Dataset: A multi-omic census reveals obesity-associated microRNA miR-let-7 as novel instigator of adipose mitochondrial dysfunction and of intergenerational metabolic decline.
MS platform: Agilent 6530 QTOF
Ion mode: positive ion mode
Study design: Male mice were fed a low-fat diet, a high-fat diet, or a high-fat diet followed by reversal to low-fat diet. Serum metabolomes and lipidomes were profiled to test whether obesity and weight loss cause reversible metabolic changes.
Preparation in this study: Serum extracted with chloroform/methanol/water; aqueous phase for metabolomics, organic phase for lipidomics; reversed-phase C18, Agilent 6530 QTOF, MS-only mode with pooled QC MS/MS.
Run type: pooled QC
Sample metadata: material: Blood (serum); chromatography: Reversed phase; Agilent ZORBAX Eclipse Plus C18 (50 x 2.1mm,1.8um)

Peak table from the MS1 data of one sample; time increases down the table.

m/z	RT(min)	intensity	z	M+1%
915.285	5.09	1.5e3	1	46
499.112	5.09	1.1e3	-	-
169.025	5.09	8.4e2	-	-
899.314	5.09	7.9e2	-	-
330.131	5.09	4.0e3	-	-
381.186	5.09	1.1e3	-	-
137.132	5.10	1.4e3	-	-
290.138	5.10	8.6e2	-	-
970.577	5.11	2.3e3	-	-
969.146	5.12	9.0e2	-	-
537.117	5.15	2.5e3	1	25
500.229	5.15	1.8e3	1	28
1019.308	5.15	7.9e2	-	-
1025.331	5.16	1.9e3	-	-
543.135	5.16	1.8e3	-	-
238.143	5.17	1.0e3	-	-
1031.330	5.17	9.0e2	-	-
198.150	5.17	7.4e2	-	-
543.143	5.17	2.2e3	-	-
185.115	5.18	1.9e3	-	-
107.072	5.18	9.2e2	-	-
121.140	5.18	8.0e2	-	-
163.133	5.19	4.2e3	-	-
536.758	5.19	3.0e3	2	63
125.000	5.19	1.9e3	-	-
288.217	5.19	1.1e3	-	-
581.145	5.21	2.9e3	-	-
587.164	5.21	2.7e3	1	37
586.294	5.22	8.8e2	-	-
331.209	5.23	1.2e3	-	-
158.002	5.23	8.3e2	-	-
625.173	5.24	2.6e3	1	31
309.224	5.24	1.1e3	-	-
313.092	5.24	9.8e2	-	-
188.128	5.24	9.6e2	-	-
305.107	5.24	9.1e2	-	-
631.190	5.25	4.0e3	-	-
675.215	5.28	3.2e3	-	-
669.196	5.28	1.3e3	-	-
151.097	5.28	1.7e3	-	-
245.114	5.28	1.0e3	-	-
999.754	5.29	9.1e2	2	166
1000.259	5.29	1.9e3	-	-
1000.003	5.29	1.3e3	2	137
118.084	5.30	7.1e2	-	-
158.003	5.32	1.3e3	-	-
308.150	5.32	9.5e2	-	-
232.098	5.33	9.4e2	-	-
741.290	5.34	2.3e3	1	39
528.232	5.35	1.0e3	-	-
185.116	5.35	8.0e2	-	-
747.355	5.36	4.4e3	1	47
385.175	5.36	1.9e3	2	49
205.083	5.37	3.0e3	-	-
122.054	5.37	1.8e3	-	-
89.059	5.37	1.2e3	-	-
383.196	5.37	8.1e2	-	-
246.243	5.37	2.1e3	-	-
89.061	5.37	9.0e2	-	-
785.306	5.37	8.7e2	-	-
813.366	5.38	1.5e3	1	51
404.711	5.38	2.7e3	2	54
808.410	5.38	2.3e3	-	-
572.251	5.38	8.7e2	-	-
200.129	5.39	2.9e3	-	-
346.130	5.39	1.4e3	-	-
116.070	5.39	1.3e3	-	-
637.263	5.39	1.9e3	-	-
251.093	5.40	1.5e3	-	-
426.724	5.40	1.2e3	-	-
140.069	5.40	8.7e2	-	-
418.185	5.40	7.4e2	-	-
252.157	5.41	3.8e3	-	-
351.122	5.41	7.2e2	-	-
230.176	5.41	3.8e3	-	-
212.164	5.41	2.4e3	-	-
439.177	5.41	1.2e3	1	38
395.153	5.42	7.6e2	-	-
281.172	5.43	1.1e3	-	-
133.086	5.44	3.2e3	-	-
89.060	5.44	1.7e3	-	-
241.179	5.44	1.2e3	-	-
209.117	5.44	1.8e3	-	-
139.076	5.44	8.4e2	-	-
171.138	5.45	8.4e2	-	-
274.183	5.46	1.3e3	-	-
101.076	5.46	8.0e2	-	-
253.044	5.47	1.1e3	-	-
461.159	5.47	7.0e2	-	-
304.027	5.48	2.3e3	1	20
498.285	5.48	9.7e2	-	-
143.035	5.48	9.0e2	-	-
844.924	5.48	7.9e2	-	-
533.326	5.48	7.4e2	-	-
345.052	5.48	1.0e3	-	-
793.338	5.49	1.2e3	-	-
93.071	5.49	7.8e2	-	-
122.061	5.50	2.2e3	-	-
202.144	5.51	3.4e3	-	-
263.090	5.51	2.7e3	-	-
